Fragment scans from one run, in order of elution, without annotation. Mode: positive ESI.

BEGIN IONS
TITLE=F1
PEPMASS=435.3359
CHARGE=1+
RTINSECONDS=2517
127.110 7
128.146 12
141.140 7
142.094 6
171.141 6
210.901 9
275.190 7
276.227 15
277.159 20
290.171 15
291.230 14
309.205 5
320.938 33
322.939 100
323.890 5
324.908 26
417.395 16
418.336 5
END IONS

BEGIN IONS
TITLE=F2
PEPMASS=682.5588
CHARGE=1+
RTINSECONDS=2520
264.210 63
364.222 4
490.509 5
502.517 100
504.553 13
520.505 39
637.377 4
END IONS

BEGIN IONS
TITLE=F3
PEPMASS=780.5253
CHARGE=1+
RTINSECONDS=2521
184.089 11
339.188 6
371.124 12
590.506 8
603.602 10
622.472 7
624.426 7
639.567 100
680.337 8
695.316 9
696.349 7
719.503 14
720.488 15
721.539 27
737.616 14
744.559 8
762.470 45
764.982 6
END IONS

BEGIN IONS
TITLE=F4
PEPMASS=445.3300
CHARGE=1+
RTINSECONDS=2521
97.101 3
149.023 29
149.045 3
154.042 13
170.096 10
206.073 33
220.088 3
240.269 3
306.315 11
359.027 9
362.260 54
428.307 72
445.335 100
END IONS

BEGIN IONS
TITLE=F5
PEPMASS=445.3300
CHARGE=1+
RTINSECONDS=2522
139.156 10
141.022 5
170.047 8
206.066 21
236.249 6
240.214 7
287.115 4
289.158 15
307.001 21
360.036 8
362.300 43
427.376 9
428.271 100
429.307 28
END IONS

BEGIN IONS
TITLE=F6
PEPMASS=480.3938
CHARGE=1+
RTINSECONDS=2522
112.006 5
128.953 22
149.022 9
174.148 18
210.019 7
213.970 5
226.893 7
296.250 6
324.149 6
395.790 6
406.908 5
456.504 6
460.212 6
480.400 100
END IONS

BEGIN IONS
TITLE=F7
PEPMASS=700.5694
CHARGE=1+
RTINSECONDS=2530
318.143 6
364.147 6
520.632 8
525.158 10
538.483 14
559.686 6
602.589 39
604.837 11
613.429 11
637.665 23
640.405 6
642.777 10
655.634 22
664.272 7
665.672 9
682.603 100
683.437 18
700.574 58
END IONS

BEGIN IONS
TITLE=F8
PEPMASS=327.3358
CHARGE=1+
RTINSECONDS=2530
98.984 100
133.086 6
153.070 7
164.921 15
174.992 17
224.979 4
229.101 6
233.036 17
251.000 5
251.047 7
266.988 7
END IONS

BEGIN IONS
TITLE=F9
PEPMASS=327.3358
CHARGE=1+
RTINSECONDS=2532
175.088 10
239.216 5
251.003 100
267.097 8
281.200 37
291.333 8
309.315 12
END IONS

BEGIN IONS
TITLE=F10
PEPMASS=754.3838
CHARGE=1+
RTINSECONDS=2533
184.076 21
380.406 12
391.444 13
392.204 14
488.455 12
497.469 13
499.407 16
571.563 13
613.651 14
655.786 100
656.661 27
667.325 18
694.534 35
695.503 39
709.918 14
733.933 25
735.769 20
736.679 24
END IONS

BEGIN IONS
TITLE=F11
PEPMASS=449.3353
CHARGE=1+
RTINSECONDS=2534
87.114 9
179.033 10
193.117 10
223.238 16
233.245 11
309.199 10
311.042 15
349.380 11
351.412 7
379.198 18
389.333 8
404.306 17
405.316 18
406.044 8
407.295 17
431.284 100
432.263 37
433.392 14
END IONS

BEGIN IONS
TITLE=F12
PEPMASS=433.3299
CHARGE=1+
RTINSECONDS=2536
85.120 16
99.052 10
127.015 49
141.031 57
149.056 10
275.051 100
289.089 98
293.089 22
307.182 18
318.948 6
320.864 62
322.921 41
323.912 5
415.379 4
416.297 8
END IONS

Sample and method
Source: Mus musculus
MS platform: LTQ Orbitrap Velos
This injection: time: 4 days; strain: C57BL/6J; method: LC-MS/MS lipidomics, positive mode, C18 150 mm; material: brain cortex; extract: MPLEx chloroform/methanol, lipid phase; treatment: mock (PBS)
Project: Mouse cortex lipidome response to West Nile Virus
